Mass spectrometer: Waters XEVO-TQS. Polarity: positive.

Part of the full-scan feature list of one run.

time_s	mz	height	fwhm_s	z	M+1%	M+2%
905	390.961	5.1e6	16	-	-	-
908	118.049	1.3e7	61	-	-	-
908	346.342	8.1e6	16	-	-	-
908	345.958	5.6e6	22	-	-	-
908	345.894	5.3e6	19	-	-	-
911	331.811	1.3e8	20	-	-	-
911	304.220	1.3e8	13	-	-	-
911	304.284	1.3e8	13	-	-	-
911	304.348	1.2e8	13	-	-	-
911	304.412	1.2e8	13	-	-	-
911	332.707	1.2e8	17	-	-	-
911	333.283	1.2e8	17	-	-	-
911	304.156	1.2e8	13	-	-	-
911	304.092	1.2e8	13	-	-	-
911	333.155	1.1e8	17	-	-	-
911	304.028	1.1e8	19	-	-	-
911	333.219	1.1e8	26	-	-	-
911	333.347	1.1e8	20	-	-	-
911	333.091	1.1e8	20	-	-	-
911	304.476	1.1e8	13	-	-	-
911	304.540	1.0e8	9	-	-	-
911	333.411	9.8e7	17	-	-	-
911	333.539	9.6e7	17	-	-	-
911	333.027	9.6e7	17	-	-	-
911	303.964	9.5e7	9	-	-	-
911	333.475	9.4e7	20	-	-	-
911	332.963	9.0e7	17	-	-	-
911	332.899	8.8e7	20	-	-	-
911	303.900	8.2e7	13	-	-	-
911	332.835	8.0e7	17	-	-	-
911	332.771	7.6e7	17	-	-	-
911	333.603	7.1e7	17	-	-	-
911	304.604	7.1e7	13	-	-	-
911	303.836	6.5e7	13	-	-	-
911	331.747	6.0e7	17	-	-	-
911	333.667	5.1e7	13	-	-	-
911	304.668	4.0e7	9	-	-	-
911	303.772	3.3e7	13	-	-	-
911	305.308	3.2e7	9	-	-	-
911	305.180	3.0e7	13	-	-	-
911	305.372	2.9e7	13	-	-	-
911	305.244	2.8e7	13	-	-	-
911	305.436	2.8e7	9	-	-	-
911	305.116	2.8e7	16	-	-	-
911	333.731	2.7e7	13	-	-	-
911	305.500	2.6e7	9	-	-	-
911	305.052	2.6e7	16	-	-	-
911	304.924	2.4e7	13	-	-	-
911	304.988	2.2e7	13	-	-	-
911	304.732	2.0e7	13	-	-	-
911	305.564	2.0e7	13	-	-	-
911	304.860	1.9e7	13	-	-	-
911	304.796	1.9e7	9	-	-	-
911	333.795	1.5e7	17	-	-	-
911	334.243	1.5e7	13	-	-	-
911	117.985	1.4e7	23	-	-	-
911	305.628	1.3e7	13	-	-	-
911	334.499	1.2e7	13	-	-	-
911	334.051	1.2e7	17	-	-	-
911	333.923	1.2e7	13	-	-	-
911	334.371	1.2e7	20	-	-	-
911	334.435	1.1e7	20	-	-	-
911	118.113	1.1e7	55	-	-	-
911	118.177	1.0e7	55	-	-	-
911	118.241	1.0e7	49	-	-	-
911	117.857	9.3e6	45	-	-	-
911	117.793	8.9e6	36	-	-	-
911	118.305	8.8e6	58	-	-	-
911	118.369	6.9e6	45	-	-	-
911	117.665	6.6e6	36	-	-	-
911	240.202	5.9e6	9	-	-	-
911	305.692	5.8e6	13	-	-	-
911	178.998	5.4e6	30	-	-	-
911	346.470	5.2e6	19	-	-	-
914	332.643	1.3e8	23	-	-	-
914	332.579	1.3e8	26	-	-	-
914	332.515	1.3e8	26	-	-	-
914	332.451	1.3e8	30	-	-	-
914	331.875	1.3e8	23	-	-	-
914	332.323	1.3e8	30	-	-	-
914	332.387	1.3e8	30	-	-	-
914	332.195	1.3e8	30	-	-	-
914	332.131	1.3e8	30	-	-	-
914	332.259	1.3e8	33	-	-	-
914	332.067	1.3e8	30	-	-	-
914	331.939	1.3e8	26	-	-	-
914	332.003	1.3e8	26	-	-	-
914	360.298	7.6e7	17	-	-	-
914	360.234	7.4e7	17	-	-	-
914	360.170	7.1e7	17	-	-	-
914	360.426	7.0e7	20	-	-	-
914	360.362	6.8e7	20	-	-	-
914	360.106	6.6e7	20	-	-	-
914	360.490	6.4e7	20	-	-	-
914	360.042	6.4e7	17	-	-	-
914	359.978	6.0e7	20	-	-	-
914	360.554	5.9e7	17	-	-	-
914	360.618	4.7e7	20	-	-	-
914	359.914	4.5e7	20	-	-	-
914	360.682	3.5e7	17	-	-	-
914	361.322	2.2e7	17	-	-	-
914	361.450	2.1e7	17	-	-	-
914	361.258	2.1e7	17	-	-	-
914	361.194	2.1e7	17	-	-	-
914	361.386	2.0e7	20	-	-	-
914	361.130	1.9e7	20	-	-	-
914	361.514	1.9e7	17	-	-	-
914	360.938	1.9e7	17	-	-	-
914	361.002	1.8e7	20	-	-	-
914	360.746	1.7e7	23	-	-	-
914	360.874	1.7e7	23	-	-	-
914	361.578	1.6e7	17	-	-	-
914	360.810	1.4e7	20	-	-	-
914	334.307	1.3e7	23	-	-	-
914	334.179	1.2e7	17	-	-	-
914	333.987	1.2e7	17	-	-	-
914	334.115	1.2e7	17	-	-	-
914	361.642	1.2e7	17	-	-	-
914	333.859	1.2e7	17	-	-	-
914	117.729	8.6e6	42	-	-	-
914	334.564	8.5e6	20	-	-	-
914	334.628	8.4e6	17	-	-	-
914	361.706	8.0e6	20	-	-	-
914	361.770	6.7e6	17	-	-	-
914	179.062	6.4e6	52	-	-	-
914	362.282	5.9e6	13	-	-	-
914	240.138	5.5e6	13	-	-	-
914	362.346	4.9e6	17	-	-	-
917	359.850	3.7e7	20	-	-	-
917	361.066	1.9e7	20	-	-	-
917	359.786	1.7e7	26	-	-	-
917	178.614	4.9e6	30	-	-	-
921	721.319	1.2e7	11	-	-	-
921	721.127	1.2e7	11	-	-	-
921	721.383	1.1e7	14	-	-	-
921	721.063	1.1e7	11	-	-	-
921	721.575	1.1e7	11	-	-	-
921	721.447	1.0e7	11	-	-	-
921	721.255	1.0e7	14	-	-	-
921	117.921	1.0e7	55	-	-	-
921	720.999	1.0e7	11	-	-	-
921	721.511	9.9e6	11	-	-	-
921	721.639	8.0e6	14	-	-	-
921	722.471	6.1e6	11	-	-	-
921	722.407	5.5e6	14	-	-	-
921	181.815	5.5e6	14	-	-	-
921	721.895	5.1e6	17	-	-	-
921	722.215	5.0e6	14	-	-	-
925	721.191	9.6e6	14	-	-	-
925	720.935	7.3e6	14	-	-	-
925	721.703	6.7e6	14	-	-	-
925	722.087	5.7e6	20	-	-	-
925	721.959	5.0e6	14	-	-	-
985	810.480	6.6e6	19	-	-	-
985	824.497	6.2e6	32	-	-	-
985	810.736	5.3e6	13	-	-	-
988	824.561	8.0e6	22	-	-	-
988	58.762	6.9e6	158	-	-	-
988	824.305	5.0e6	19	-	-	-
988	825.457	5.0e6	19	-	-	-
991	336.932	7.5e6	35	-	-	-
991	824.625	6.8e6	32	-	-	-
991	824.689	6.0e6	32	-	-	-
991	824.753	5.5e6	22	-	-	-
991	824.433	5.3e6	25	-	-	-
991	824.241	5.2e6	28	-	-	-
991	824.817	5.1e6	22	-	-	-
995	824.369	6.7e6	28	-	-	-
995	337.252	6.1e6	244	-	-	-
995	338.340	5.6e6	139	-	-	-
995	337.380	5.2e6	142	-	-	-
998	336.804	6.8e6	165	-	-	-
998	337.124	6.2e6	247	-	-	-
998	336.868	6.2e6	187	-	-	-
1001	336.996	8.3e6	44	-	-	-
1001	180.663	6.9e6	66	-	-	-
1004	157.999	5.7e6	146	-	-	-
1007	338.148	5.8e6	183	-	-	-
1010	183.032	5.9e6	89	-	-	-
1010	157.679	5.2e6	60	-	-	-
1010	183.928	5.1e6	57	-	-	-
1014	138.728	5.5e6	70	-	-	-
1017	338.276	6.2e6	180	-	-	-
1017	158.191	6.1e6	101	-	-	-
1020	337.188	6.7e6	310	-	-	-
1026	337.060	6.9e6	244	-	-	-
1026	338.020	6.0e6	89	-	-	-
1026	338.404	5.8e6	76	-	-	-
1026	337.956	5.4e6	212	-	-	-
1029	338.212	5.7e6	152	-	-	-
1032	364.331	5.1e6	127	-	-	-
1036	157.743	5.7e6	123	-	-	-
1036	337.892	5.0e6	63	-	-	-
1051	149.036	5.4e6	89	-	-	-
1064	191.098	5.2e6	155	-	-	-
1074	124.835	8.7e6	364	-	-	-
1074	346.342	7.5e6	411	-	-	-
1077	346.406	6.1e6	278	-	-	-
1077	59.338	5.1e6	108	-	-	-
1080	171.060	5.1e6	149	-	-	-
1086	125.028	9.2e6	430	-	-	-
1089	132.134	1.1e7	253	-	-	-
1089	338.084	5.5e6	120	-	-	-
1093	132.006	1.2e7	250	-	-	-
1093	126.244	5.4e6	142	-	-	-
1096	276.308	5.6e6	190	-	-	-
1099	304.860	5.9e6	187	-	-	-
1099	279.445	5.0e6	73	-	-	-
1102	114.144	5.2e6	22	-	-	-
1105	136.360	1.8e7	174	-	-	-
1105	363.819	5.2e6	225	-	-	-
1105	364.267	5.0e6	127	-	-	-
1112	135.655	1.6e7	190	-	-	-
1112	131.942	1.1e7	225	-	-	-
1112	150.060	9.9e6	348	-	-	-
1112	59.658	5.6e6	190	-	-	-
1112	225.605	5.0e6	28	-	-	-
1115	60.299	7.5e6	250	-	-	-
1118	136.296	2.5e7	190	-	-	-
1118	136.424	1.0e7	161	-	-	-
1118	210.048	5.5e6	79	-	-	-
1121	124.259	2.1e7	399	-	-	-
1121	124.387	1.2e7	380	-	-	-
1121	132.198	1.1e7	256	-	-	-
1121	138.857	5.5e6	161	-	-	-
1124	135.975	3.1e7	193	-	-	-
1124	135.911	3.0e7	190	-	-	-
1124	132.262	1.1e7	221	-	-	-
1124	131.686	7.1e6	218	-	-	-
1124	223.941	5.3e6	38	-	-	-
1127	136.040	3.1e7	171	-	-	-
1127	59.850	1.0e7	263	-	-	-
1127	131.750	8.5e6	247	-	-	-
1127	109.918	5.6e6	35	-	-	-
1131	135.783	2.7e7	171	-	-	-
1131	132.070	1.1e7	263	-	-	-
1131	279.125	1.0e7	402	-	-	-
1131	125.284	9.4e6	373	-	-	-
1131	59.786	8.9e6	301	-	-	-
1131	275.028	8.2e6	373	-	-	-
1134	131.878	9.9e6	278	-	-	-
1134	149.932	9.4e6	351	-	-	-
1134	124.900	9.2e6	408	-	-	-
1134	166.258	7.1e6	285	-	-	-
1137	136.232	2.8e7	171	-	-	-
1137	123.875	1.7e7	443	-	-	-
1137	59.722	6.9e6	256	-	-	-
1137	201.854	5.6e6	51	-	-	-
1137	363.755	5.1e6	25	-	-	-
1140	124.323	1.5e7	405	-	-	-
1140	125.348	7.5e6	294	-	-	-
1140	345.766	7.0e6	354	-	-	-
1140	364.395	5.2e6	38	-	-	-
1143	135.719	2.4e7	174	-	-	-
1143	59.914	1.0e7	358	-	-	-
1143	150.125	9.7e6	351	-	-	-
1146	149.676	8.3e6	171	-	-	-
1146	346.278	8.1e6	348	-	-	-
1146	305.116	5.5e6	199	-	-	-
1146	312.926	5.4e6	108	-	-	-
1146	149.164	5.1e6	57	-	-	-
1150	136.104	3.0e7	193	-	-	-
1150	150.317	8.1e6	329	-	-	-
1150	124.707	7.0e6	259	-	-	-
1153	135.847	2.9e7	168	-	-	-
1153	125.220	9.2e6	421	-	-	-
1153	243.339	8.1e6	301	-	-	-
1153	191.162	5.4e6	60	-	-	-
1153	148.780	5.2e6	38	-	-	-
1153	98.266	5.1e6	57	-	-	-
1156	136.168	3.0e7	190	-	-	-
1156	124.195	2.0e7	427	-	-	-
1156	149.740	8.1e6	307	-	-	-
1156	114.015	5.2e6	101	-	-	-
1156	345.638	5.1e6	202	-	-	-
1156	312.990	5.0e6	57	-	-	-
1159	149.804	9.7e6	370	-	-	-
1159	131.814	8.7e6	231	-	-	-
1159	274.900	8.2e6	392	-	-	-
1159	124.771	8.1e6	323	-	-	-
1159	279.317	7.7e6	399	-	-	-
1159	148.972	5.7e6	63	-	-	-
1159	137.128	5.2e6	171	-	-	-
1159	114.272	5.1e6	60	-	-	-
1159	83.156	5.0e6	35	-	-	-
1162	135.591	1.2e7	177	-	-	-
1162	59.979	1.0e7	269	-	-	-
1162	124.451	6.0e6	253	-	-	-
1162	206.975	5.4e6	47	-	-	-
1165	123.939	1.8e7	418	-	-	-
1165	124.964	1.0e7	332	-	-	-
1165	60.235	9.4e6	323	-	-	-
1165	132.390	7.8e6	263	-	-	-
1165	97.753	5.2e6	13	-	-	-
1169	124.003	1.7e7	437	-	-	-
1169	150.189	1.0e7	297	-	-	-
1169	279.253	9.5e6	421	-	-	-
1169	228.038	5.0e6	57	-	-	-
1172	60.043	1.0e7	228	-	-	-
1172	364.011	6.1e6	256	-	-	-
1172	137.256	5.3e6	73	-	-	-
1175	124.131	1.9e7	443	-	-	-
1175	225.797	1.4e7	364	-	-	-
1175	274.964	7.6e6	361	-	-	-
1175	274.772	6.7e6	354	-	-	-
1175	243.403	6.1e6	253	-	-	-
1178	226.181	1.6e7	316	-	-	-
1178	125.092	1.0e7	348	-	-	-
1178	149.868	8.7e6	332	-	-	-
1178	346.214	8.6e6	418	-	-	-
1178	125.924	5.0e6	54	-	-	-
1178	152.109	4.9e6	32	-	-	-
1181	124.067	1.9e7	449	-	-	-
1181	243.082	8.9e6	294	-	-	-
1181	114.080	6.1e6	114	-	-	-
1181	294.937	5.5e6	35	-	-	-
1181	338.340	5.3e6	19	-	-	-
1181	364.267	5.3e6	120	-	-	-
1181	209.920	5.1e6	101	-	-	-
1184	132.326	9.6e6	266	-	-	-
1184	243.211	9.5e6	399	-	-	-
1184	150.381	7.2e6	234	-	-	-
1184	242.762	7.0e6	313	-	-	-
1184	314.078	5.0e6	66	-	-	-
1188	275.156	8.3e6	361	-	-	-
1188	97.945	6.1e6	101	-	-	-
1188	166.962	5.3e6	66	-	-	-
1188	363.755	5.2e6	25	-	-	-
1188	167.026	5.1e6	28	-	-	-
1188	126.180	5.0e6	196	-	-	-
1191	166.194	7.3e6	402	-	-	-
1191	276.116	5.3e6	44	-	-	-
1194	226.309	1.5e7	326	-	-	-
1194	150.253	9.5e6	323	-	-	-
1194	345.702	6.8e6	275	-	-	-
1194	275.348	6.1e6	323	-	-	-
1194	242.698	5.6e6	142	-	-	-
1194	146.283	5.4e6	22	-	-	-
1194	305.308	5.4e6	54	-	-	-
1194	167.154	5.1e6	202	-	-	-
1197	274.708	7.4e6	263	-	-	-
1197	243.467	6.4e6	92	-	-	-
1197	346.470	5.5e6	25	-	-	-
1197	182.840	4.9e6	19	-	-	-
1200	149.996	9.7e6	348	-	-	-
1200	243.275	9.3e6	304	-	-	-
1200	313.118	6.5e6	165	-	-	-
1200	114.208	5.8e6	142	-	-	-
1200	295.129	5.0e6	73	-	-	-
1203	243.147	1.0e7	304	-	-	-
1203	127.076	5.1e6	41	-	-	-
1206	98.266	6.2e6	70	-	-	-
1206	337.316	6.2e6	32	-	-	-
1206	227.142	5.9e6	44	-	-	-
1206	166.322	5.0e6	187	-	-	-
1210	275.284	7.4e6	335	-	-	-
1210	210.240	6.3e6	19	-	-	-
1210	165.682	5.3e6	149	-	-	-
1213	274.836	6.9e6	376	-	-	-
1213	102.107	5.3e6	38	-	-	-
1213	226.502	5.0e6	32	-	-	-
1216	275.092	8.4e6	411	-	-	-
1216	226.437	8.2e6	304	-	-	-
1216	295.065	6.0e6	54	-	-	-
1216	224.133	5.1e6	28	-	-	-
1219	123.811	1.6e7	392	-	-	-
1219	242.890	1.1e7	250	-	-	-
1219	225.669	9.1e6	291	-	-	-
1219	121.698	6.9e6	282	-	-	-
1219	312.926	5.7e6	47	-	-	-
1219	127.204	5.7e6	70	-	-	-
1219	126.948	5.3e6	47	-	-	-
1222	225.989	1.8e7	301	-	-	-
1222	125.156	9.6e6	380	-	-	-
1222	312.542	7.4e6	250	-	-	-
1222	363.947	5.4e6	247	-	-	-
1222	224.261	5.3e6	32	-	-	-
1225	226.117	1.4e7	373	-	-	-
1225	226.373	1.1e7	310	-	-	-
1225	243.018	8.7e6	399	-	-	-
1225	278.741	6.3e6	339	-	-	-
1229	279.381	6.4e6	253	-	-	-
1229	313.182	6.2e6	212	-	-	-
1232	311.646	8.1e6	294	-	-	-
1232	209.984	5.9e6	247	-	-	-
1232	111.134	5.1e6	35	-	-	-
1235	313.054	6.1e6	190	-	-	-
1235	181.751	5.8e6	117	-	-	-
1235	364.139	5.8e6	291	-	-	-
1238	122.339	9.1e6	291	-	-	-
1238	225.605	5.9e6	114	-	-	-
1238	278.677	5.7e6	272	-	-	-
1238	210.048	5.6e6	127	-	-	-
1238	310.109	5.0e6	25	-	-	-
1241	226.053	1.5e7	351	-	-	-
1241	184.952	6.2e6	76	-	-	-
1241	314.270	5.2e6	22	-	-	-
1241	275.412	5.1e6	187	-	-	-
1244	123.619	8.4e6	364	-	-	-
1244	242.826	8.2e6	310	-	-	-
